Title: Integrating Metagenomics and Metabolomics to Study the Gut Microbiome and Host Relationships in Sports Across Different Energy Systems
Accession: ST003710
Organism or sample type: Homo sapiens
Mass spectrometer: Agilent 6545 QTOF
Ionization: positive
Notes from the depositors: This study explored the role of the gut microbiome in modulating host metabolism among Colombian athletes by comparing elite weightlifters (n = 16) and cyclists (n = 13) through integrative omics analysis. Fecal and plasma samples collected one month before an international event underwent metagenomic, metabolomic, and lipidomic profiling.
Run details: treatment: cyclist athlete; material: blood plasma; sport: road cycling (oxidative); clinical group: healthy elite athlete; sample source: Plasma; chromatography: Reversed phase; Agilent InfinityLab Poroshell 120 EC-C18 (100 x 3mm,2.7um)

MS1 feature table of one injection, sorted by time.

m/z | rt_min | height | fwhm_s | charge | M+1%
523.438 | 17.17 | 4.3e3 | 23 | - | -
467.373 | 17.17 | 3.2e3 | 5 | - | -
850.785 | 17.17 | 3.0e3 | 60 | - | -
815.579 | 17.17 | 2.9e3 | 21 | - | -
840.594 | 17.17 | 2.7e3 | 7 | - | -
223.064 | 17.17 | 2.7e3 | 24 | - | -
402.359 | 17.17 | 2.6e3 | 59 | - | -
754.656 | 17.17 | 2.5e3 | 51 | - | -
628.215 | 17.17 | 2.5e3 | 6 | - | -
824.611 | 17.17 | 2.4e3 | 58 | - | -
856.718 | 17.17 | 2.4e3 | 20 | - | -
699.597 | 17.17 | 2.3e3 | 65 | - | -
860.618 | 17.17 | 2.3e3 | 21 | - | -
403.360 | 17.17 | 2.2e3 | 13 | - | -
545.417 | 17.17 | 2.1e3 | 10 | - | -
800.543 | 17.17 | 2.0e3 | 6 | - | -
817.636 | 17.17 | 1.9e3 | 11 | - | -
875.791 | 17.17 | 1.8e3 | 12 | - | -
369.430 | 17.17 | 1.7e3 | 24 | - | -
557.457 | 17.19 | 7.1e3 | 12 | 1 | 47
626.216 | 17.19 | 5.2e3 | 8 | - | -
798.632 | 17.19 | 5.0e3 | 9 | - | -
599.464 | 17.19 | 3.0e3 | 28 | - | -
844.524 | 17.19 | 3.0e3 | 8 | - | -
575.503 | 17.19 | 2.7e3 | 13 | - | -
613.442 | 17.19 | 2.4e3 | 5 | - | -
584.475 | 17.19 | 2.3e3 | 21 | - | -
767.703 | 17.19 | 2.3e3 | 23 | - | -
848.647 | 17.19 | 2.2e3 | 42 | - | -
753.584 | 17.19 | 2.2e3 | 36 | - | -
778.692 | 17.19 | 2.2e3 | 44 | - | -
809.741 | 17.19 | 2.1e3 | 17 | - | -
840.636 | 17.19 | 1.8e3 | 9 | - | -
890.804 | 17.19 | 1.8e3 | 13 | - | -
851.503 | 17.19 | 1.7e3 | 12 | - | -
772.527 | 17.19 | 1.7e3 | 10 | - | -
833.645 | 17.21 | 3.3e3 | 68 | - | -
721.587 | 17.21 | 3.2e3 | 72 | - | -
740.640 | 17.21 | 2.9e3 | 73 | - | -
538.540 | 17.21 | 2.9e3 | 16 | - | -
1055.298 | 17.21 | 2.1e3 | 51 | - | -
675.511 | 17.21 | 2.0e3 | 39 | - | -
949.470 | 17.22 | 3.6e3 | 66 | - | -
900.802 | 17.22 | 2.6e3 | 56 | 1 | 77
135.117 | 17.22 | 2.5e3 | 19 | - | -
614.537 | 17.22 | 2.2e3 | 5 | - | -
776.606 | 17.22 | 2.1e3 | 8 | - | -
563.500 | 17.22 | 1.8e3 | 14 | - | -
863.789 | 17.22 | 1.8e3 | 9 | - | -
498.401 | 17.24 | 3.8e3 | 138 | - | -
898.464 | 17.24 | 3.3e3 | 65 | - | -
888.485 | 17.24 | 2.8e3 | 51 | - | -
922.472 | 17.24 | 2.5e3 | 15 | - | -
867.502 | 17.24 | 2.4e3 | 37 | - | -
796.737 | 17.24 | 2.4e3 | 28 | - | -
874.787 | 17.24 | 2.3e3 | 49 | - | -
898.659 | 17.24 | 2.3e3 | 8 | - | -
496.422 | 17.24 | 1.9e3 | 10 | - | -
801.619 | 17.24 | 1.6e3 | 8 | - | -
299.351 | 17.26 | 5.9e3 | 47 | - | -
848.771 | 17.26 | 3.9e3 | 54 | - | -
912.992 | 17.26 | 2.7e3 | 76 | - | -
993.755 | 17.26 | 2.6e3 | 77 | - | -
789.673 | 17.26 | 2.6e3 | 17 | - | -
876.801 | 17.26 | 2.5e3 | 53 | - | -
720.590 | 17.26 | 2.4e3 | 18 | - | -
664.625 | 17.26 | 2.4e3 | 13 | - | -
1073.309 | 17.26 | 2.3e3 | 61 | - | -
983.260 | 17.26 | 2.0e3 | 23 | - | -
559.515 | 17.26 | 1.8e3 | 9 | - | -
892.512 | 17.26 | 1.7e3 | 5 | - | -
908.791 | 17.26 | 1.5e3 | 10 | - | -
537.536 | 17.27 | 6.2e3 | 18 | - | -
948.467 | 17.27 | 5.2e3 | 88 | - | -
591.431 | 17.27 | 3.6e3 | 114 | - | -
429.373 | 17.27 | 3.5e3 | 27 | - | -
886.524 | 17.27 | 2.9e3 | 53 | - | -
854.622 | 17.27 | 2.6e3 | 10 | 1 | 58
540.447 | 17.27 | 2.1e3 | 15 | - | -
1054.297 | 17.27 | 2.0e3 | 36 | - | -
851.791 | 17.27 | 1.9e3 | 16 | - | -
924.482 | 17.27 | 1.9e3 | 22 | - | -
890.810 | 17.27 | 1.5e3 | 5 | - | -
573.451 | 17.29 | 6.4e3 | 6 | 1 | 45
866.499 | 17.29 | 3.7e3 | 39 | - | -
595.435 | 17.29 | 3.6e3 | 9 | - | -
327.382 | 17.29 | 3.6e3 | 141 | - | -
184.088 | 17.29 | 2.8e3 | 9 | - | -
862.787 | 17.29 | 2.7e3 | 60 | - | -
533.451 | 17.29 | 2.1e3 | 19 | - | -
883.975 | 17.29 | 2.1e3 | 31 | - | -
811.469 | 17.29 | 2.0e3 | 5 | - | -
336.327 | 17.29 | 2.0e3 | 24 | - | -
749.536 | 17.29 | 1.5e3 | 12 | - | -
992.751 | 17.31 | 3.7e3 | 80 | - | -
1074.306 | 17.31 | 2.5e3 | 55 | - | -
868.515 | 17.31 | 2.5e3 | 63 | - | -
982.258 | 17.31 | 1.9e3 | 53 | - | -
587.455 | 17.31 | 1.8e3 | 19 | - | -
802.604 | 17.31 | 1.5e3 | 12 | - | -
778.574 | 17.32 | 3.9e3 | 10 | - | -
429.090 | 17.32 | 2.5e3 | 12 | - | -
1056.296 | 17.32 | 2.1e3 | 27 | - | -
846.638 | 17.32 | 1.9e3 | 7 | - | -
976.493 | 17.32 | 1.9e3 | 29 | - | -
135.044 | 17.32 | 1.8e3 | 15 | - | -
741.528 | 17.32 | 1.8e3 | 15 | - | -
840.620 | 17.32 | 1.6e3 | 13 | - | -
942.344 | 17.32 | 1.6e3 | 8 | - | -
279.159 | 17.34 | 6.0e3 | 4 | - | -
93.034 | 17.34 | 5.6e3 | 5 | - | -
889.806 | 17.34 | 3.6e3 | 48 | - | -
561.488 | 17.34 | 3.0e3 | 66 | - | -
728.560 | 17.34 | 2.8e3 | 13 | - | -
71.086 | 17.34 | 2.5e3 | 20 | - | -
689.182 | 17.34 | 2.4e3 | 4 | - | -
601.480 | 17.34 | 2.1e3 | 19 | - | -
898.613 | 17.34 | 1.9e3 | 11 | - | -
826.577 | 17.34 | 1.6e3 | 12 | - | -
579.497 | 17.36 | 4.8e3 | 37 | 1 | 41
1015.268 | 17.36 | 4.0e3 | 69 | 2 | 97
824.769 | 17.36 | 1.9e3 | 51 | - | -
447.347 | 17.36 | 1.6e3 | 11 | - | -
907.496 | 17.37 | 6.3e3 | 37 | - | -
779.592 | 17.37 | 2.0e3 | 14 | - | -
838.631 | 17.39 | 5.7e3 | 190 | - | -
773.626 | 17.39 | 5.1e3 | 21 | - | -
516.425 | 17.39 | 4.8e3 | 9 | 1 | 44
728.575 | 17.39 | 2.5e3 | 6 | - | -
393.321 | 17.39 | 2.4e3 | 12 | - | -
925.273 | 17.39 | 2.3e3 | 14 | - | -
812.725 | 17.39 | 2.3e3 | 8 | - | -
854.654 | 17.39 | 2.2e3 | 21 | - | -
458.349 | 17.39 | 2.1e3 | 39 | - | -
101.060 | 17.41 | 5.8e3 | 6 | - | -
393.298 | 17.41 | 5.2e3 | 5 | - | -
371.317 | 17.41 | 4.3e3 | 5 | - | -
111.044 | 17.41 | 4.1e3 | 4 | - | -
355.285 | 17.41 | 3.0e3 | 4 | - | -
865.490 | 17.41 | 2.8e3 | 34 | - | -
926.271 | 17.41 | 2.4e3 | 14 | 1 | 64
776.585 | 17.41 | 2.3e3 | 8 | - | -
897.983 | 17.41 | 2.0e3 | 26 | - | -
883.496 | 17.42 | 5.7e3 | 80 | - | -
601.527 | 17.42 | 3.0e3 | 11 | 1 | 51
912.655 | 17.42 | 1.8e3 | 26 | - | -
928.695 | 17.42 | 1.7e3 | 5 | - | -
312.327 | 17.44 | 6.4e3 | 5 | - | -
924.272 | 17.44 | 3.8e3 | 16 | - | -
731.652 | 17.44 | 1.8e3 | 19 | - | -
817.650 | 17.44 | 1.6e3 | 10 | - | -
747.594 | 17.45 | 5.5e3 | 10 | - | -
864.487 | 17.45 | 5.0e3 | 29 | - | -
974.479 | 17.45 | 2.7e3 | 37 | - | -
629.379 | 17.45 | 2.7e3 | 33 | - | -
824.612 | 17.45 | 2.5e3 | 10 | - | -
809.730 | 17.45 | 2.2e3 | 6 | - | -
842.616 | 17.45 | 2.0e3 | 19 | - | -
930.493 | 17.45 | 2.0e3 | 19 | - | -
571.433 | 17.45 | 1.7e3 | 11 | - | -
589.445 | 17.47 | 2.9e3 | 8 | - | -
765.588 | 17.47 | 1.8e3 | 7 | - | -
792.708 | 17.47 | 1.6e3 | 8 | - | -
532.440 | 17.49 | 3.6e3 | 20 | - | -
312.363 | 17.49 | 2.0e3 | 8 | - | -
801.618 | 17.49 | 1.3e3 | 8 | - | -
890.806 | 17.50 | 1.9e3 | 13 | - | -
928.001 | 17.50 | 1.6e3 | 15 | 3 | 94
97.101 | 17.52 | 7.0e3 | 5 | - | -
135.117 | 17.52 | 6.2e3 | 7 | - | -
1000.790 | 17.52 | 5.7e3 | 5 | 1 | 69
100.076 | 17.52 | 5.5e3 | 5 | - | -
83.086 | 17.52 | 5.0e3 | 4 | - | -
515.414 | 17.52 | 5.0e3 | 17 | - | -
121.101 | 17.52 | 4.9e3 | 6 | - | -
111.081 | 17.52 | 4.8e3 | 4 | - | -
139.112 | 17.52 | 4.7e3 | 5 | - | -
431.353 | 17.52 | 4.2e3 | 8 | - | -
111.117 | 17.52 | 4.0e3 | 5 | - | -
149.133 | 17.52 | 3.9e3 | 4 | - | -
107.085 | 17.52 | 3.7e3 | 4 | - | -
656.512 | 17.52 | 3.3e3 | 7 | - | -
298.366 | 17.52 | 3.3e3 | 7 | - | -
537.397 | 17.52 | 3.2e3 | 18 | - | -
123.117 | 17.52 | 2.9e3 | 7 | - | -
212.238 | 17.52 | 2.8e3 | 36 | - | -
81.070 | 17.52 | 2.7e3 | 9 | - | -
445.119 | 17.52 | 2.5e3 | 27 | - | -
283.263 | 17.52 | 2.4e3 | 35 | - | -
752.524 | 17.52 | 2.1e3 | 11 | - | -
850.611 | 17.52 | 1.7e3 | 29 | - | -
265.252 | 17.52 | 1.7e3 | 5 | - | -
332.352 | 17.52 | 1.6e3 | 16 | - | -
195.174 | 17.52 | 1.6e3 | 4 | - | -
556.442 | 17.52 | 1.6e3 | 14 | - | -
296.295 | 17.54 | 6.7e3 | 4 | - | -
57.070 | 17.54 | 4.4e3 | 7 | - | -
447.346 | 17.54 | 2.8e3 | 6 | - | -
616.464 | 17.54 | 1.7e3 | 8 | - | -
535.472 | 17.54 | 1.5e3 | 4 | - | -
